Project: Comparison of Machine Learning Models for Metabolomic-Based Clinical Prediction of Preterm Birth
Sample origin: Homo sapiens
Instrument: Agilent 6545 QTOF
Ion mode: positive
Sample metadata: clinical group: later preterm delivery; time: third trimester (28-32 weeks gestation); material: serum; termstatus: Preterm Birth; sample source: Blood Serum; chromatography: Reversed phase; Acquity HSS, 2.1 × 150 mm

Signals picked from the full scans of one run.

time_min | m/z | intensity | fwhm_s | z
4.78 | 525.739 | 1.1e3 | 3 | 2
4.78 | 592.345 | 9.4e2 | 12 | 1
4.78 | 830.978 | 9.4e2 | 11 | 2
4.78 | 775.945 | 6.9e2 | 11 | -
4.78 | 251.125 | 3.7e3 | 10 | -
4.78 | 253.140 | 2.4e3 | 7 | -
4.78 | 839.481 | 1.3e3 | 10 | 2
4.78 | 218.115 | 1.2e3 | 3 | -
4.78 | 329.156 | 9.0e2 | 5 | -
4.78 | 554.249 | 7.6e2 | 5 | 2
4.78 | 398.162 | 7.3e2 | 6 | -
4.78 | 782.944 | 6.6e2 | 10 | -
4.78 | 289.160 | 6.5e2 | 7 | -
4.78 | 363.477 | 5.7e2 | 2 | -
4.78 | 653.334 | 5.7e2 | 4 | -
4.78 | 427.741 | 5.2e2 | 8 | -
4.78 | 495.275 | 5.2e2 | 4 | -
4.78 | 261.069 | 5.1e2 | 3 | -
4.79 | 239.089 | 4.1e3 | 3 | 1
4.79 | 255.120 | 3.4e3 | 5 | 1
4.79 | 121.088 | 1.4e3 | 3 | -
4.79 | 791.998 | 1.2e3 | 4 | -
4.79 | 405.759 | 9.9e2 | 11 | -
4.79 | 126.593 | 8.4e2 | 4 | -
4.79 | 789.463 | 8.0e2 | 17 | -
4.79 | 698.404 | 7.0e2 | 13 | -
4.79 | 338.161 | 5.6e2 | 3 | -
4.80 | 209.114 | 2.0e3 | 4 | -
4.80 | 792.200 | 9.6e2 | 4 | -
4.80 | 792.401 | 7.1e2 | 4 | -
4.80 | 234.148 | 6.6e2 | 3 | -
4.80 | 583.292 | 4.1e3 | 3 | 1
4.80 | 391.193 | 1.3e3 | 6 | 1
4.80 | 666.270 | 1.1e3 | 3 | 2
4.80 | 895.014 | 1.1e3 | 10 | 2
4.80 | 655.278 | 1.0e3 | 3 | 2
4.80 | 886.010 | 9.4e2 | 10 | 2
4.80 | 219.099 | 7.2e2 | 5 | -
4.80 | 449.837 | 5.3e2 | 3 | 3
4.80 | 578.336 | 5.3e2 | 4 | -
4.81 | 211.143 | 1.6e3 | 3 | -
4.81 | 830.477 | 1.4e3 | 14 | -
4.81 | 791.797 | 9.3e2 | 5 | -
4.81 | 685.102 | 8.9e2 | 3 | -
4.81 | 685.355 | 7.5e2 | 4 | -
4.81 | 112.533 | 5.9e2 | 4 | -
4.81 | 896.017 | 5.4e2 | 12 | 2
4.81 | 189.050 | 5.4e2 | 6 | -
4.81 | 684.852 | 5.4e2 | 4 | -
4.82 | 197.078 | 1.3e3 | 4 | -
4.82 | 161.057 | 1.2e3 | 3 | -
4.82 | 864.407 | 8.3e2 | 3 | 1
4.82 | 260.139 | 1.1e3 | 3 | -
4.82 | 838.478 | 7.7e2 | 13 | 2
4.82 | 819.164 | 6.7e2 | 6 | 2
4.82 | 837.483 | 5.4e2 | 17 | -
4.82 | 565.225 | 5.3e2 | 4 | 2
4.83 | 249.109 | 2.6e3 | 6 | 1
4.83 | 165.088 | 1.7e3 | 3 | -
4.83 | 676.669 | 1.5e3 | 4 | 3
4.83 | 429.268 | 6.9e2 | 2 | -
4.83 | 95.085 | 6.0e2 | 8 | -
4.83 | 272.185 | 2.6e3 | 3 | 1
4.83 | 655.534 | 1.1e3 | 5 | -
4.83 | 655.735 | 1.0e3 | 7 | -
4.83 | 580.345 | 1.0e3 | 7 | 1
4.83 | 941.544 | 9.5e2 | 15 | 1
4.83 | 203.067 | 6.1e2 | 7 | -
4.83 | 642.870 | 6.0e2 | 12 | 1
4.84 | 608.383 | 3.9e3 | 3 | 1
4.84 | 181.084 | 2.7e3 | 8 | -
4.84 | 788.466 | 1.5e3 | 15 | -
4.84 | 307.173 | 1.4e3 | 3 | -
4.84 | 655.336 | 6.6e2 | 6 | -
4.84 | 655.935 | 6.4e2 | 7 | -
4.84 | 591.354 | 5.5e2 | 3 | -
4.84 | 753.938 | 5.5e2 | 12 | -
4.84 | 273.070 | 5.1e2 | 3 | -
4.84 | 951.551 | 5.1e2 | 16 | -
4.84 | 421.239 | 4.0e3 | 6 | 1
4.84 | 191.068 | 1.7e3 | 5 | -
4.84 | 123.080 | 1.4e3 | 5 | -
4.84 | 475.324 | 7.4e2 | 3 | -
4.84 | 894.013 | 5.8e2 | 16 | 2
4.84 | 698.904 | 5.7e2 | 12 | -
4.84 | 819.417 | 5.7e2 | 9 | -
4.85 | 194.115 | 2.3e3 | 12 | -
4.85 | 356.142 | 1.3e3 | 4 | 1
4.85 | 143.106 | 8.8e2 | 4 | -
4.85 | 233.114 | 6.7e2 | 5 | -
4.85 | 455.261 | 6.1e2 | 3 | -
4.85 | 691.413 | 5.5e2 | 23 | -
4.85 | 315.686 | 5.5e2 | 2 | -
4.85 | 247.055 | 8.6e2 | 5 | -
4.85 | 483.776 | 7.7e2 | 12 | -
4.85 | 472.283 | 7.0e2 | 15 | -
4.86 | 297.180 | 2.5e3 | 3 | 1
4.86 | 538.808 | 1.2e3 | 13 | -
4.86 | 273.130 | 1.0e3 | 4 | -
4.87 | 957.572 | 1.9e3 | 17 | 1
4.87 | 461.293 | 8.9e2 | 13 | -
4.87 | 469.277 | 8.3e2 | 4 | -
4.87 | 846.506 | 2.9e3 | 17 | 1
4.87 | 207.099 | 2.4e3 | 4 | -
4.87 | 209.078 | 1.5e3 | 8 | -
4.87 | 317.156 | 1.2e3 | 9 | -
4.87 | 950.549 | 9.2e2 | 11 | 2
4.87 | 98.044 | 7.2e2 | 4 | -
4.88 | 942.046 | 8.3e2 | 11 | -
4.88 | 229.104 | 3.1e3 | 6 | 1
4.89 | 372.224 | 1.1e3 | 3 | -
4.89 | 360.175 | 6.7e2 | 4 | -
4.89 | 227.088 | 6.3e2 | 7 | -
4.89 | 893.516 | 5.3e2 | 43 | -
4.89 | 461.794 | 5.3e2 | 12 | -
4.89 | 352.164 | 2.0e3 | 3 | 1
4.89 | 162.089 | 8.3e2 | 3 | -
4.89 | 809.472 | 6.4e2 | 14 | 2
4.89 | 754.439 | 5.9e2 | 14 | -
4.90 | 140.107 | 1.6e3 | 3 | -
4.90 | 153.055 | 1.4e3 | 4 | -
4.90 | 997.580 | 9.3e2 | 12 | 2
4.90 | 949.548 | 5.9e2 | 19 | -
4.90 | 315.134 | 5.2e2 | 4 | -
4.91 | 298.165 | 7.5e2 | 4 | -
4.91 | 572.360 | 5.7e2 | 15 | -
4.92 | 334.097 | 1.2e3 | 4 | -
4.92 | 627.318 | 8.0e2 | 3 | -
4.92 | 948.550 | 5.6e2 | 14 | -
4.92 | 233.079 | 3.7e3 | 3 | 1
4.92 | 338.156 | 1.6e3 | 5 | 1
4.92 | 594.844 | 9.6e2 | 14 | 2
4.92 | 703.413 | 8.5e2 | 13 | -
4.92 | 325.155 | 7.6e2 | 3 | -
4.92 | 182.087 | 7.4e2 | 9 | -
4.92 | 527.818 | 6.5e2 | 13 | -
4.92 | 167.106 | 6.3e2 | 7 | -
4.92 | 281.185 | 6.1e2 | 3 | -
4.92 | 997.079 | 5.5e2 | 13 | -
4.93 | 422.150 | 3.4e3 | 3 | 1
4.93 | 649.877 | 1.3e3 | 15 | -
4.93 | 539.312 | 1.0e3 | 14 | -
4.93 | 899.533 | 9.7e2 | 15 | 1
4.93 | 483.288 | 9.5e2 | 3 | 1
4.93 | 265.191 | 5.8e2 | 4 | -
4.93 | 199.094 | 2.9e3 | 3 | -
4.93 | 221.078 | 2.0e3 | 4 | -
4.93 | 516.827 | 7.4e2 | 12 | -
4.93 | 583.351 | 5.8e2 | 16 | -
4.93 | 865.506 | 5.5e2 | 13 | -
4.93 | 971.371 | 5.2e2 | 3 | -
4.94 | 329.186 | 1.6e3 | 3 | 1
4.94 | 652.408 | 8.1e2 | 3 | -
4.94 | 486.190 | 6.7e2 | 3 | -
4.94 | 337.699 | 1.3e3 | 3 | 2
4.94 | 199.131 | 6.4e2 | 4 | -
4.95 | 594.344 | 1.5e3 | 15 | -
4.95 | 329.156 | 1.4e3 | 5 | -
4.95 | 705.912 | 1.2e3 | 15 | -
4.95 | 124.534 | 8.1e2 | 4 | -
4.95 | 435.219 | 7.9e2 | 5 | -
4.96 | 169.086 | 1.8e3 | 4 | -
4.96 | 490.321 | 2.6e3 | 3 | 1
4.96 | 109.064 | 2.3e3 | 4 | -
4.96 | 238.143 | 8.5e2 | 4 | -
4.96 | 183.101 | 7.3e2 | 3 | -
4.97 | 265.104 | 1.5e3 | 5 | -
4.97 | 288.032 | 1.5e3 | 3 | -
4.97 | 414.201 | 7.2e2 | 3 | -
4.97 | 345.187 | 5.9e2 | 7 | -
4.97 | 802.479 | 5.8e2 | 18 | 1
4.97 | 683.426 | 5.6e2 | 14 | -
4.98 | 140.094 | 1.3e3 | 3 | -
4.98 | 359.166 | 7.0e2 | 3 | -
4.98 | 382.188 | 6.8e2 | 4 | -
4.98 | 814.481 | 6.6e2 | 15 | -
4.98 | 627.894 | 5.6e2 | 13 | 2
4.98 | 920.539 | 5.6e2 | 13 | 1
4.99 | 465.266 | 2.3e3 | 5 | 1
4.99 | 165.089 | 1.5e3 | 4 | -
5.00 | 650.380 | 1.2e3 | 15 | -
5.00 | 281.099 | 9.6e2 | 4 | -
5.00 | 636.371 | 6.0e2 | 18 | 1
5.00 | 207.099 | 2.1e3 | 5 | -
5.00 | 179.064 | 1.9e3 | 4 | -
5.00 | 705.412 | 1.6e3 | 15 | -
5.00 | 761.448 | 1.5e3 | 13 | -
5.00 | 817.482 | 8.3e2 | 13 | -
5.01 | 271.115 | 2.2e3 | 5 | -
5.01 | 175.073 | 1.1e3 | 3 | -
5.01 | 976.573 | 5.7e2 | 12 | -
5.01 | 231.123 | 5.4e2 | 3 | -
5.01 | 196.094 | 9.6e2 | 5 | -
5.01 | 213.110 | 8.5e2 | 5 | -
5.02 | 816.480 | 1.6e3 | 13 | -
5.02 | 760.945 | 1.3e3 | 14 | -
5.02 | 372.225 | 7.5e2 | 3 | -
5.03 | 359.713 | 8.0e2 | 3 | 2
5.03 | 706.414 | 6.1e2 | 17 | -
5.03 | 823.485 | 5.3e2 | 14 | 1
5.03 | 109.101 | 2.8e3 | 3 | -
5.03 | 701.392 | 1.3e3 | 3 | 1
5.03 | 219.062 | 8.9e2 | 3 | -
5.03 | 138.530 | 7.0e2 | 3 | -
5.03 | 351.199 | 5.9e2 | 3 | -
5.04 | 362.190 | 3.1e3 | 4 | 2
5.04 | 105.033 | 1.1e3 | 3 | -
5.04 | 95.049 | 5.6e2 | 4 | -
5.04 | 872.515 | 1.4e3 | 14 | -
5.04 | 761.947 | 6.2e2 | 15 | -
5.05 | 153.091 | 3.1e3 | 4 | 1
5.05 | 816.981 | 1.4e3 | 14 | -
5.05 | 125.541 | 1.1e3 | 8 | -
5.05 | 171.102 | 1.2e3 | 5 | -
5.05 | 114.091 | 1.0e3 | 3 | -
5.05 | 257.099 | 9.1e2 | 4 | -
5.05 | 188.128 | 8.9e2 | 3 | -
5.06 | 215.127 | 9.7e2 | 4 | -
5.06 | 155.070 | 5.9e2 | 5 | -
5.06 | 872.013 | 1.2e3 | 14 | 1
5.07 | 247.093 | 2.0e3 | 3 | -
5.07 | 404.201 | 5.1e2 | 3 | -
5.08 | 219.099 | 1.4e3 | 3 | -
5.08 | 479.245 | 5.3e2 | 7 | -
5.08 | 199.094 | 2.7e3 | 3 | -
5.08 | 534.346 | 1.1e3 | 3 | -
5.08 | 244.108 | 5.6e2 | 3 | -
5.09 | 241.104 | 2.3e3 | 3 | -
5.09 | 248.136 | 1.6e3 | 3 | -
5.09 | 927.547 | 1.2e3 | 14 | 2
5.09 | 223.093 | 2.3e3 | 6 | -
5.10 | 414.147 | 3.5e3 | 3 | 1
5.10 | 177.088 | 1.7e3 | 3 | -
5.10 | 361.182 | 1.3e3 | 8 | -
5.10 | 317.156 | 8.6e2 | 4 | -
5.10 | 554.259 | 6.0e2 | 3 | -
5.10 | 244.978 | 1.3e3 | 8 | -
5.10 | 124.557 | 9.0e2 | 7 | -
5.10 | 983.080 | 8.9e2 | 13 | -
5.10 | 477.145 | 5.9e2 | 5 | -
5.10 | 386.274 | 5.2e2 | 8 | -
5.11 | 145.070 | 2.7e3 | 6 | -
5.11 | 199.131 | 5.9e2 | 4 | -
5.11 | 335.137 | 3.5e3 | 5 | 1
5.11 | 509.291 | 1.1e3 | 6 | 1
5.12 | 213.146 | 2.1e3 | 3 | -
5.12 | 384.203 | 1.9e3 | 3 | 2
5.12 | 983.582 | 1.3e3 | 13 | -
5.12 | 928.550 | 8.2e2 | 13 | -
5.12 | 370.121 | 2.7e3 | 3 | 1
5.12 | 189.089 | 2.0e3 | 3 | -
5.12 | 125.096 | 9.5e2 | 4 | -
5.12 | 745.419 | 5.1e2 | 3 | -
5.13 | 239.088 | 2.6e3 | 4 | -
5.13 | 261.070 | 5.2e2 | 4 | -
5.13 | 381.725 | 5.1e2 | 3 | -
5.14 | 287.146 | 1.7e3 | 20 | -
5.14 | 984.083 | 6.3e2 | 14 | 2
5.15 | 594.360 | 5.9e2 | 4 | -
5.15 | 483.293 | 7.2e2 | 3 | -
5.16 | 312.115 | 1.3e3 | 4 | -
5.16 | 663.265 | 6.0e2 | 4 | 2
5.16 | 109.101 | 1.3e3 | 5 | -
5.16 | 300.216 | 1.0e3 | 3 | -
5.17 | 251.089 | 1.7e3 | 4 | -
5.17 | 211.131 | 8.0e2 | 4 | -
5.17 | 266.003 | 5.2e2 | 3 | -
5.17 | 157.133 | 1.1e3 | 3 | -
5.18 | 269.099 | 2.3e3 | 3 | -
5.18 | 247.093 | 1.7e3 | 4 | -
5.19 | 256.165 | 9.6e2 | 3 | -
5.19 | 583.328 | 1.6e3 | 3 | 1
5.19 | 206.081 | 5.7e2 | 4 | -
5.20 | 406.215 | 1.3e3 | 3 | 2
5.20 | 240.121 | 9.3e2 | 3 | -
5.21 | 291.112 | 1.7e3 | 11 | -
5.21 | 405.208 | 1.3e3 | 8 | -
5.21 | 150.091 | 1.0e3 | 4 | -
5.21 | 164.104 | 8.6e2 | 3 | -
5.21 | 553.318 | 6.7e2 | 6 | -
5.21 | 222.148 | 5.2e2 | 3 | -
5.22 | 190.080 | 3.8e3 | 3 | 1
5.22 | 210.065 | 3.0e3 | 3 | -
5.22 | 135.044 | 1.1e3 | 4 | -
5.22 | 212.063 | 9.2e2 | 4 | -
5.22 | 128.026 | 5.2e2 | 3 | -
5.22 | 263.125 | 1.5e3 | 4 | -
5.23 | 210.112 | 6.5e2 | 4 | -
5.24 | 252.128 | 1.4e3 | 8 | -
5.24 | 167.106 | 6.1e2 | 6 | -
5.25 | 194.117 | 9.8e2 | 3 | -
5.25 | 217.107 | 7.4e2 | 5 | -
5.25 | 430.299 | 5.4e2 | 7 | -
5.26 | 317.192 | 3.2e3 | 9 | 1
5.26 | 207.159 | 1.5e3 | 11 | -
5.26 | 725.744 | 1.0e3 | 4 | 2
5.26 | 123.057 | 8.6e2 | 11 | -
5.26 | 731.757 | 7.5e2 | 4 | 2
5.26 | 135.080 | 7.2e2 | 5 | -
5.26 | 316.172 | 1.1e3 | 6 | -
5.26 | 736.733 | 6.2e2 | 4 | 2
5.27 | 130.123 | 3.9e3 | 3 | -
5.27 | 283.114 | 2.3e3 | 4 | 1
5.27 | 728.749 | 9.0e2 | 4 | 2
5.27 | 299.182 | 7.4e2 | 7 | -
5.27 | 266.174 | 5.7e2 | 3 | -
5.27 | 428.229 | 8.2e2 | 3 | -
5.28 | 222.110 | 8.1e2 | 5 | -
5.28 | 209.078 | 5.9e2 | 5 | -
5.29 | 297.130 | 3.0e3 | 4 | 1
5.29 | 243.120 | 7.5e2 | 8 | -
5.29 | 277.103 | 5.2e2 | 22 | -
5.29 | 295.151 | 3.0e3 | 12 | 1
5.30 | 386.240 | 8.6e2 | 4 | -
5.30 | 231.158 | 3.5e3 | 2 | 1
5.31 | 343.172 | 3.7e3 | 6 | 1
5.31 | 208.130 | 2.2e3 | 5 | -
5.31 | 253.104 | 1.8e3 | 8 | -
5.31 | 206.115 | 1.1e3 | 5 | -
5.31 | 186.149 | 7.3e2 | 7 | -
5.31 | 144.062 | 6.2e2 | 3 | -
5.33 | 329.156 | 1.1e3 | 7 | -
5.34 | 479.281 | 4.0e3 | 7 | 1
5.35 | 223.093 | 4.1e3 | 4 | 1
5.35 | 321.130 | 2.3e3 | 7 | -
5.35 | 450.241 | 8.0e2 | 4 | 2
5.35 | 327.177 | 8.0e2 | 5 | -
5.35 | 200.128 | 5.5e2 | 3 | -
5.35 | 228.128 | 5.2e2 | 6 | -
5.35 | 231.023 | 2.2e3 | 3 | -
5.35 | 197.078 | 1.4e3 | 4 | -
5.35 | 291.118 | 7.3e2 | 7 | -
5.35 | 103.955 | 6.0e2 | 43 | -
5.36 | 267.156 | 1.4e3 | 4 | -
5.36 | 449.234 | 1.1e3 | 8 | -
5.36 | 221.114 | 2.8e3 | 5 | 1
5.36 | 245.114 | 6.4e2 | 4 | -
5.37 | 325.125 | 2.4e3 | 3 | -
5.38 | 249.109 | 1.5e3 | 7 | -
5.38 | 281.135 | 1.1e3 | 16 | -
5.38 | 293.135 | 1.4e3 | 11 | -
5.38 | 112.084 | 8.8e2 | 9 | -
5.38 | 163.073 | 5.7e2 | 4 | -
5.39 | 126.043 | 6.0e2 | 6 | -
5.40 | 215.065 | 3.4e3 | 10 | 1
5.40 | 125.096 | 8.5e2 | 10 | -
5.40 | 236.126 | 6.9e2 | 4 | -
5.40 | 277.141 | 1.1e3 | 3 | -
5.41 | 171.101 | 1.3e3 | 11 | -
5.41 | 209.048 | 1.2e3 | 9 | -
5.41 | 472.255 | 6.2e2 | 3 | -
5.41 | 240.193 | 5.2e2 | 3 | -
5.41 | 223.130 | 3.9e3 | 3 | -
5.41 | 207.099 | 2.9e3 | 4 | 1
5.41 | 272.185 | 1.5e3 | 3 | -
5.42 | 125.541 | 2.3e3 | 9 | -
5.42 | 153.091 | 1.7e3 | 9 | -
5.42 | 197.117 | 1.6e3 | 3 | -
5.42 | 331.171 | 7.2e2 | 11 | -
5.42 | 179.106 | 6.2e2 | 8 | -
5.43 | 638.723 | 1.8e3 | 4 | 2
5.43 | 619.750 | 1.6e3 | 4 | 2
5.43 | 213.121 | 1.1e3 | 3 | -
5.43 | 369.151 | 8.9e2 | 3 | -
5.43 | 630.740 | 1.0e3 | 3 | 2
5.44 | 183.101 | 7.9e2 | 5 | -
5.45 | 523.307 | 2.5e3 | 7 | 1
5.45 | 121.557 | 7.4e2 | 3 | -
5.46 | 163.133 | 4.0e3 | 3 | 1
5.46 | 107.070 | 7.9e2 | 3 | -
5.46 | 493.260 | 6.6e2 | 7 | -
5.46 | 101.043 | 5.4e2 | 3 | -
5.46 | 209.114 | 1.6e3 | 4 | -
5.47 | 221.078 | 2.4e3 | 4 | -
5.47 | 373.182 | 1.4e3 | 4 | -
5.47 | 283.114 | 1.3e3 | 4 | -
5.47 | 494.267 | 6.3e2 | 3 | -
5.47 | 425.300 | 1.9e3 | 3 | 1
5.47 | 384.136 | 9.8e2 | 4 | -
5.47 | 406.118 | 5.9e2 | 4 | -
5.48 | 279.120 | 2.5e3 | 8 | 1
5.48 | 241.104 | 1.8e3 | 4 | -
5.49 | 223.169 | 1.9e3 | 3 | 1
5.49 | 400.289 | 6.2e2 | 8 | -
5.49 | 183.081 | 5.4e2 | 4 | -
5.49 | 109.064 | 5.1e2 | 9 | -
5.49 | 241.204 | 4.1e3 | 3 | 2
5.49 | 287.146 | 2.8e3 | 4 | 1
5.49 | 123.080 | 2.0e3 | 4 | -
5.49 | 181.085 | 6.9e2 | 4 | -
5.50 | 182.190 | 8.8e2 | 3 | -
5.50 | 213.049 | 8.4e2 | 4 | -
5.50 | 386.241 | 5.3e2 | 3 | -
5.51 | 343.172 | 2.7e3 | 4 | 1
5.51 | 273.168 | 1.4e3 | 4 | -
5.51 | 253.104 | 1.2e3 | 7 | -
5.51 | 233.075 | 7.0e2 | 5 | -
5.52 | 134.546 | 1.1e3 | 3 | -
5.52 | 227.059 | 7.0e2 | 4 | -
5.52 | 214.143 | 5.6e2 | 4 | -
